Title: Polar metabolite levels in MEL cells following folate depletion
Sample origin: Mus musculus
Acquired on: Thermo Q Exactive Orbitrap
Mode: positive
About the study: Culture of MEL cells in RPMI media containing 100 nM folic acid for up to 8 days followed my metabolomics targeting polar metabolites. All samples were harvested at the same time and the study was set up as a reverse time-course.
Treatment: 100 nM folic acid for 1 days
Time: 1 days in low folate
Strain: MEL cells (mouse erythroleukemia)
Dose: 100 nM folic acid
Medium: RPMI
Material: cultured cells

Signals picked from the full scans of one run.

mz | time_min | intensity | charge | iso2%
404.287 | 12.62 | 6.2e4 | - | -
70.065 | 12.62 | 6.1e4 | - | -
254.175 | 12.62 | 5.8e4 | - | -
819.046 | 12.62 | 5.4e4 | - | -
133.097 | 12.66 | 5.6e5 | - | -
115.087 | 12.66 | 2.3e5 | - | -
202.647 | 12.66 | 1.4e5 | - | -
744.861 | 12.66 | 6.4e4 | - | -
179.128 | 12.70 | 1.5e5 | - | -
407.985 | 12.74 | 1.3e5 | - | -
424.102 | 12.74 | 5.9e4 | - | -
357.249 | 12.78 | 5.8e5 | 1 | -
129.139 | 12.78 | 7.2e4 | - | -
172.133 | 12.82 | 3.4e5 | - | -
147.168 | 12.82 | 1.2e5 | - | -
245.233 | 12.82 | 8.3e4 | - | -
453.955 | 12.82 | 7.3e4 | 1 | -
390.959 | 12.86 | 1.7e5 | 1 | -
189.135 | 12.86 | 1.5e5 | - | -
330.073 | 12.86 | 6.1e4 | - | -
144.102 | 12.90 | 4.9e5 | 1 | -
340.063 | 12.90 | 2.4e5 | 1 | 11
933.664 | 12.90 | 6.4e4 | - | -
162.929 | 12.93 | 5.5e4 | - | -
243.157 | 12.97 | 1.9e5 | 2 | -
328.057 | 12.97 | 1.3e5 | 1 | -
988.585 | 12.97 | 9.1e4 | - | -
163.133 | 12.97 | 5.6e4 | - | -
234.077 | 13.01 | 8.5e4 | - | -
988.762 | 13.01 | 8.4e4 | - | -
526.997 | 13.04 | 2.4e5 | - | -
548.966 | 13.04 | 1.4e5 | 1 | -
988.644 | 13.04 | 9.7e4 | - | -
247.166 | 13.04 | 9.2e4 | - | -
151.096 | 13.04 | 7.8e4 | - | -
372.035 | 13.09 | 8.1e4 | - | -
988.703 | 13.09 | 8.0e4 | - | -
442.085 | 13.09 | 7.4e4 | 1 | -
422.036 | 13.09 | 6.8e4 | - | -
988.821 | 13.09 | 6.2e4 | - | -
257.153 | 13.11 | 1.0e5 | - | -
164.067 | 13.11 | 7.5e4 | - | -
563.977 | 13.14 | 6.9e5 | 1 | 14
561.944 | 13.14 | 3.1e5 | 1 | -
586.993 | 13.14 | 2.3e5 | 1 | 19
562.993 | 13.14 | 2.3e5 | - | -
598.068 | 13.14 | 1.7e5 | 1 | -
659.901 | 13.14 | 6.0e4 | - | -
581.004 | 13.14 | 5.4e4 | - | -
405.009 | 13.14 | 1.7e5 | 1 | -
444.031 | 13.16 | 2.4e5 | 1 | -
567.946 | 13.16 | 1.3e5 | 1 | -
152.057 | 13.16 | 1.2e5 | - | -
585.959 | 13.16 | 5.9e4 | - | -
545.983 | 13.17 | 1.2e5 | - | -
583.926 | 13.19 | 9.8e4 | - | -
364.065 | 13.19 | 6.8e4 | - | -
247.093 | 13.21 | 1.1e5 | - | -
715.059 | 13.26 | 2.7e5 | - | -
477.063 | 13.27 | 1.6e5 | - | -
659.824 | 13.31 | 1.2e5 | - | -
714.309 | 13.31 | 9.1e4 | - | -
127.061 | 13.31 | 7.2e4 | - | -
857.770 | 13.31 | 7.1e4 | - | -
714.893 | 13.34 | 6.2e5 | - | -
714.976 | 13.34 | 4.7e5 | - | -
779.427 | 13.34 | 4.3e5 | - | -
779.700 | 13.34 | 4.2e5 | - | -
714.392 | 13.34 | 3.0e5 | - | -
779.791 | 13.34 | 2.9e5 | - | -
857.168 | 13.34 | 9.2e4 | - | -
659.978 | 13.34 | 6.8e4 | - | -
709.885 | 13.34 | 5.7e4 | - | -
857.368 | 13.36 | 1.4e5 | - | -
779.244 | 13.36 | 1.1e5 | - | -
715.143 | 13.39 | 2.0e5 | - | -
659.748 | 13.39 | 1.5e5 | - | -
659.671 | 13.39 | 1.2e5 | - | -
857.869 | 13.39 | 5.9e4 | - | -
198.001 | 13.39 | 5.6e4 | - | -
713.388 | 13.39 | 5.2e4 | - | -
715.226 | 13.41 | 1.1e5 | - | -
714.475 | 13.44 | 5.1e5 | - | -
857.670 | 13.44 | 1.1e5 | - | -
258.110 | 13.44 | 8.3e4 | - | -
779.609 | 13.46 | 4.5e5 | - | -
779.518 | 13.46 | 4.2e5 | - | -
709.806 | 13.46 | 6.0e4 | - | -
779.882 | 13.49 | 2.2e5 | - | -
857.569 | 13.49 | 1.5e5 | - | -
659.901 | 13.49 | 9.8e4 | - | -
291.640 | 13.49 | 2.3e5 | 2 | -
300.645 | 13.49 | 5.9e4 | - | -
857.469 | 13.51 | 1.4e5 | - | -
952.631 | 13.51 | 7.3e4 | - | -
142.948 | 13.54 | 6.4e4 | - | -
100.112 | 13.54 | 5.3e4 | - | -
171.186 | 13.56 | 8.5e4 | - | -
167.154 | 13.59 | 2.6e5 | - | -
857.269 | 13.59 | 1.5e5 | - | -
136.022 | 13.59 | 6.2e4 | - | -
779.335 | 13.61 | 2.4e5 | - | -
779.973 | 13.61 | 1.5e5 | - | -
835.311 | 13.61 | 6.6e4 | - | -
141.139 | 13.64 | 2.1e5 | - | -
933.521 | 13.64 | 1.0e5 | - | -
835.205 | 13.64 | 9.7e4 | - | -
835.417 | 13.64 | 9.2e4 | - | -
793.744 | 13.64 | 8.9e4 | - | -
881.551 | 13.64 | 7.4e4 | - | -
216.632 | 13.64 | 6.7e4 | - | -
933.288 | 13.66 | 1.2e5 | - | -
933.403 | 13.66 | 1.2e5 | - | -
991.743 | 13.66 | 9.0e4 | - | -
197.017 | 13.66 | 7.6e4 | - | -
84.081 | 13.69 | 6.8e4 | - | -
659.671 | 13.71 | 6.0e4 | - | -
130.086 | 13.74 | 3.7e5 | - | -
154.124 | 13.74 | 1.8e5 | - | -
212.212 | 13.74 | 1.7e5 | - | -
933.466 | 13.74 | 1.5e5 | - | -
991.680 | 13.74 | 1.3e5 | - | -
793.445 | 13.74 | 9.2e4 | - | -
137.103 | 13.76 | 7.4e5 | - | -
933.346 | 13.76 | 1.1e5 | - | -
793.645 | 13.76 | 1.0e5 | - | -
991.554 | 13.76 | 9.9e4 | - | -
857.768 | 13.76 | 8.1e4 | - | -
835.151 | 13.76 | 7.4e4 | - | -
539.993 | 13.76 | 5.4e4 | 1 | -
793.596 | 13.79 | 1.1e5 | - | -
128.071 | 13.79 | 9.9e4 | - | -
991.616 | 13.79 | 9.6e4 | - | -
90.095 | 13.79 | 8.5e4 | - | -
199.091 | 13.79 | 5.9e4 | - | -
135.088 | 13.79 | 5.5e4 | - | -
177.109 | 13.79 | 5.4e4 | - | -
835.256 | 13.81 | 1.3e5 | - | -
793.494 | 13.84 | 1.0e5 | - | -
149.013 | 13.84 | 5.8e4 | - | -
793.544 | 13.86 | 1.4e5 | - | -
933.289 | 13.86 | 1.1e5 | - | -
659.748 | 13.86 | 9.0e4 | - | -
933.580 | 13.86 | 8.7e4 | - | -
881.770 | 13.86 | 6.3e4 | - | -
991.744 | 13.89 | 1.2e5 | - | -
218.186 | 13.89 | 9.6e4 | - | -
933.167 | 13.89 | 6.1e4 | - | -
881.717 | 13.89 | 5.7e4 | - | -
857.168 | 13.89 | 5.4e4 | - | -
184.181 | 13.91 | 4.1e5 | - | -
779.883 | 13.99 | 8.6e4 | - | -
290.123 | 13.99 | 8.2e4 | - | -
202.922 | 13.99 | 6.0e4 | - | -
153.051 | 13.99 | 5.4e4 | - | -
659.747 | 14.04 | 8.3e4 | - | -
144.927 | 14.06 | 9.1e4 | - | -
140.126 | 14.11 | 1.2e5 | - | -
857.369 | 14.11 | 1.0e5 | - | -
175.109 | 14.14 | 4.0e5 | - | -
175.108 | 14.14 | 1.7e5 | - | -
933.286 | 14.14 | 7.8e4 | - | -
779.334 | 14.16 | 1.3e5 | - | -
437.345 | 14.16 | 8.3e4 | - | -
203.183 | 14.16 | 6.2e4 | - | -
340.267 | 14.18 | 7.7e4 | - | -
112.112 | 14.18 | 7.5e4 | - | -
185.184 | 14.18 | 5.6e4 | - | -
175.126 | 14.21 | 5.3e5 | - | -
779.608 | 14.21 | 2.0e5 | - | -
175.195 | 14.21 | 1.1e5 | - | -
202.180 | 14.23 | 4.5e5 | - | -
70.065 | 14.23 | 3.8e5 | - | -
116.071 | 14.23 | 3.1e5 | - | -
175.181 | 14.23 | 2.1e5 | - | -
175.103 | 14.23 | 1.2e5 | - | -
241.065 | 14.23 | 8.7e4 | - | -
91.743 | 14.23 | 8.1e4 | - | -
464.373 | 14.23 | 6.2e4 | - | -
300.645 | 14.23 | 5.5e4 | - | -
779.699 | 14.26 | 2.4e5 | - | -
714.977 | 14.26 | 1.9e5 | - | -
235.098 | 14.26 | 7.0e4 | - | -
148.097 | 14.26 | 6.5e4 | - | -
173.103 | 14.28 | 4.0e5 | - | -
129.113 | 14.28 | 3.0e5 | - | -
175.043 | 14.28 | 1.4e5 | - | -
128.101 | 14.28 | 1.4e5 | - | -
157.108 | 14.28 | 9.9e4 | - | -
396.214 | 14.28 | 6.4e4 | - | -
128.070 | 14.28 | 6.4e4 | - | -
159.168 | 14.28 | 5.7e4 | - | -
359.238 | 14.31 | 2.2e5 | - | -
158.092 | 14.33 | 4.3e5 | - | -
371.212 | 14.33 | 3.8e5 | 1 | -
219.083 | 14.33 | 3.8e5 | - | -
715.059 | 14.33 | 2.5e5 | - | -
779.427 | 14.33 | 2.3e5 | - | -
254.092 | 14.33 | 1.5e5 | - | -
213.075 | 14.33 | 1.4e5 | - | -
179.090 | 14.33 | 9.5e4 | - | -
253.096 | 14.33 | 8.6e4 | - | -
151.096 | 14.33 | 7.5e4 | - | -
155.990 | 14.33 | 6.6e4 | - | -
112.087 | 14.36 | 6.2e5 | - | -
219.109 | 14.36 | 5.3e5 | - | -
184.124 | 14.36 | 5.1e5 | - | -
386.206 | 14.36 | 4.4e5 | 1 | 2
145.108 | 14.36 | 4.1e5 | - | -
75.100 | 14.36 | 2.5e5 | - | -
174.088 | 14.36 | 2.5e5 | - | -
146.092 | 14.36 | 2.4e5 | - | -
393.194 | 14.36 | 1.4e5 | 1 | -
198.104 | 14.36 | 1.1e5 | - | -
558.986 | 14.36 | 1.0e5 | - | -
128.082 | 14.36 | 1.0e5 | - | -
247.176 | 14.36 | 9.7e4 | - | -
580.955 | 14.36 | 9.4e4 | - | -
215.223 | 14.36 | 7.3e4 | - | -
213.066 | 14.36 | 7.3e4 | - | -
381.220 | 14.36 | 6.8e4 | - | -
235.047 | 14.36 | 6.7e4 | - | -
256.175 | 14.36 | 6.5e4 | - | -
74.024 | 14.36 | 6.0e4 | - | -
391.052 | 14.36 | 6.0e4 | - | -
148.108 | 14.38 | 1.3e5 | - | -
136.103 | 14.38 | 1.3e5 | - | -
238.115 | 14.38 | 1.2e5 | - | -
207.109 | 14.38 | 1.1e5 | - | -
157.108 | 14.38 | 9.7e4 | - | -
175.099 | 14.38 | 9.6e4 | - | -
292.197 | 14.38 | 8.5e4 | - | -
415.176 | 14.38 | 6.6e4 | 1 | -
114.055 | 14.40 | 1.0e5 | - | -
217.191 | 14.40 | 8.6e4 | - | -
185.119 | 14.40 | 8.0e4 | - | -
428.036 | 14.43 | 1.5e5 | 1 | -
184.130 | 14.43 | 1.5e5 | - | -
186.196 | 14.43 | 1.3e5 | - | -
289.248 | 14.43 | 1.1e5 | - | -
235.057 | 14.43 | 9.0e4 | - | -
91.743 | 14.43 | 6.7e4 | - | -
138.105 | 14.45 | 4.4e5 | - | -
70.065 | 14.45 | 4.4e5 | - | -
714.976 | 14.45 | 1.5e5 | - | -
112.112 | 14.45 | 9.0e4 | - | -
214.099 | 14.45 | 6.3e4 | - | -
203.183 | 14.45 | 5.9e4 | - | -
75.076 | 14.45 | 5.7e4 | - | -
175.127 | 14.48 | 6.1e5 | - | -
245.233 | 14.48 | 2.3e5 | - | -
714.892 | 14.48 | 1.6e5 | - | -
203.223 | 14.48 | 8.6e4 | - | -
241.154 | 14.48 | 6.8e4 | - | -
230.139 | 14.48 | 6.2e4 | - | -
539.993 | 14.50 | 7.4e4 | - | -
70.065 | 14.53 | 3.3e5 | - | -
857.567 | 14.53 | 6.4e4 | - | -
715.975 | 14.53 | 5.8e4 | - | -
779.517 | 14.55 | 1.3e5 | - | -
175.059 | 14.55 | 1.1e5 | - | -
227.175 | 14.55 | 6.9e4 | - | -
228.232 | 14.55 | 6.3e4 | - | -
170.117 | 14.55 | 6.0e4 | - | -
779.793 | 14.58 | 9.1e4 | - | -
708.510 | 14.58 | 6.5e4 | - | -
172.097 | 14.58 | 5.4e4 | - | -
175.127 | 14.60 | 3.1e5 | - | -
252.163 | 14.65 | 1.4e5 | - | -
175.057 | 14.65 | 6.3e4 | - | -
714.560 | 14.68 | 2.7e5 | - | -
714.476 | 14.68 | 1.1e5 | - | -
779.609 | 14.68 | 7.5e4 | - | -
779.699 | 14.68 | 6.7e4 | - | -
155.107 | 14.73 | 5.6e4 | - | -
316.284 | 14.75 | 5.3e4 | - | -
153.051 | 14.77 | 5.8e4 | - | -
175.112 | 14.80 | 9.8e4 | - | -
150.112 | 14.87 | 8.9e4 | - | -
779.701 | 14.87 | 8.3e4 | - | -
151.096 | 14.87 | 7.7e4 | - | -
156.150 | 14.90 | 8.2e4 | - | -
779.517 | 14.90 | 7.8e4 | - | -
714.893 | 14.95 | 1.2e5 | - | -
779.610 | 15.00 | 6.1e4 | - | -
159.149 | 15.10 | 2.6e5 | 1 | -
156.077 | 15.13 | 8.2e4 | - | -
714.393 | 15.13 | 5.9e4 | - | -
714.976 | 15.13 | 5.5e4 | - | -
714.893 | 15.15 | 8.6e4 | - | -
148.060 | 15.20 | 5.8e4 | - | -
779.701 | 15.25 | 6.2e4 | - | -
182.165 | 15.28 | 1.9e5 | - | -
779.519 | 15.30 | 6.3e4 | - | -
257.933 | 15.43 | 5.9e4 | - | -
285.199 | 15.43 | 5.8e4 | - | -
714.894 | 15.50 | 6.0e4 | - | -
210.196 | 15.55 | 2.1e5 | - | -
163.133 | 15.55 | 5.7e4 | - | -
164.067 | 15.68 | 7.5e4 | - | -
116.045 | 15.78 | 5.9e4 | - | -
144.138 | 15.80 | 8.9e4 | - | -
396.394 | 15.95 | 5.4e4 | 1 | -
176.139 | 16.06 | 7.7e4 | - | -
270.148 | 16.06 | 5.5e4 | - | -
287.244 | 16.59 | 2.2e5 | - | -
128.071 | 16.68 | 5.4e4 | - | -
185.165 | 16.71 | 8.4e4 | - | -
256.983 | 17.01 | 5.7e4 | - | -
145.170 | 17.01 | 5.6e4 | - | -
346.982 | 17.04 | 8.3e4 | - | -
126.055 | 17.52 | 7.6e4 | - | -
148.097 | 17.54 | 6.4e4 | - | -
125.107 | 17.54 | 5.3e4 | - | -
198.001 | 17.64 | 1.4e5 | - | -
311.945 | 17.64 | 6.1e4 | - | -
274.994 | 17.69 | 5.5e4 | - | -
250.994 | 17.69 | 5.5e4 | - | -
351.937 | 17.74 | 1.1e5 | - | -
233.967 | 17.74 | 9.2e4 | - | -
155.990 | 17.74 | 7.7e4 | - | -
102.013 | 17.87 | 7.9e4 | - | -
221.017 | 17.87 | 5.4e4 | - | -
84.044 | 18.04 | 7.0e4 | - | -
197.017 | 18.09 | 1.9e5 | - | -
297.960 | 18.12 | 6.2e4 | - | -
145.019 | 18.19 | 5.2e4 | - | -
155.990 | 18.22 | 7.1e4 | - | -
273.960 | 18.25 | 1.1e5 | - | -
157.134 | 18.27 | 2.0e5 | - | -
257.153 | 18.32 | 8.2e4 | - | -
374.903 | 18.33 | 1.2e5 | - | -
143.040 | 18.45 | 5.8e5 | - | -
174.001 | 18.45 | 8.8e4 | - | -
181.939 | 18.52 | 8.4e4 | - | -
296.926 | 18.55 | 1.1e5 | - | -
120.024 | 18.55 | 7.8e4 | - | -
119.040 | 18.57 | 1.2e5 | - | -
362.898 | 18.57 | 7.5e4 | - | -
215.223 | 18.57 | 6.3e4 | - | -
218.949 | 18.60 | 7.9e4 | - | -
129.139 | 18.62 | 2.1e5 | - | -
147.168 | 18.70 | 3.3e5 | - | -
89.107 | 18.70 | 2.9e5 | - | -
72.081 | 18.70 | 2.7e5 | - | -
250.051 | 18.70 | 9.2e4 | - | -
263.146 | 18.70 | 6.0e4 | - | -
140.971 | 18.75 | 5.9e5 | - | -
144.927 | 18.75 | 2.9e5 | - | -
120.972 | 18.75 | 8.2e4 | - | -
158.117 | 18.75 | 6.9e4 | - | -
162.929 | 18.77 | 2.5e5 | - | -
203.223 | 18.77 | 7.3e4 | - | -
184.961 | 18.77 | 5.8e4 | - | -
206.943 | 18.79 | 2.8e5 | - | -
129.002 | 18.79 | 1.2e5 | - | -
166.975 | 18.79 | 8.9e4 | - | -
582.272 | 18.79 | 7.4e4 | - | -
531.815 | 18.79 | 6.6e4 | - | -
316.905 | 18.79 | 5.4e4 | - | -
528.834 | 18.79 | 5.2e4 | - | -
202.921 | 18.82 | 2.9e5 | - | -
180.964 | 18.82 | 2.9e5 | - | -
250.891 | 18.82 | 1.3e5 | - | -
116.107 | 18.82 | 7.6e4 | - | -
290.884 | 18.82 | 7.2e4 | - | -
253.923 | 18.82 | 7.0e4 | - | -
296.051 | 18.82 | 6.2e4 | - | -
128.940 | 18.82 | 5.9e4 | - | -
484.895 | 18.84 | 4.0e5 | - | -
268.893 | 18.84 | 2.5e5 | - | -
166.951 | 18.84 | 1.3e5 | - | -
274.922 | 18.84 | 1.2e5 | - | -
272.915 | 18.84 | 7.6e4 | - | -
252.025 | 18.84 | 5.4e4 | - | -
115.123 | 18.87 | 3.6e5 | - | -
226.936 | 18.87 | 1.6e5 | - | -
126.055 | 18.87 | 1.3e5 | - | -
256.058 | 18.87 | 8.8e4 | - | -
422.869 | 18.87 | 7.2e4 | - | -
478.347 | 18.87 | 5.4e4 | - | -
234.929 | 18.89 | 5.5e5 | - | -
312.907 | 18.89 | 2.5e5 | - | -
378.879 | 18.89 | 2.3e5 | - | -
484.843 | 18.89 | 2.0e5 | - | -
414.375 | 18.89 | 1.3e5 | - | -
356.897 | 18.89 | 9.0e4 | - | -
446.813 | 18.89 | 8.5e4 | - | -
217.104 | 18.89 | 7.7e4 | - | -
254.932 | 18.89 | 7.6e4 | - | -
524.836 | 18.89 | 7.2e4 | - | -
352.899 | 18.89 | 6.9e4 | - | -
356.855 | 18.89 | 6.5e4 | - | -
360.922 | 18.89 | 6.1e4 | - | -
445.374 | 18.89 | 5.9e4 | - | -
234.077 | 18.91 | 5.4e5 | - | -
274.923 | 18.91 | 2.6e5 | - | -
394.365 | 18.91 | 1.1e5 | 2 | -
340.854 | 18.91 | 9.8e4 | - | -
128.916 | 18.94 | 2.9e5 | - | -
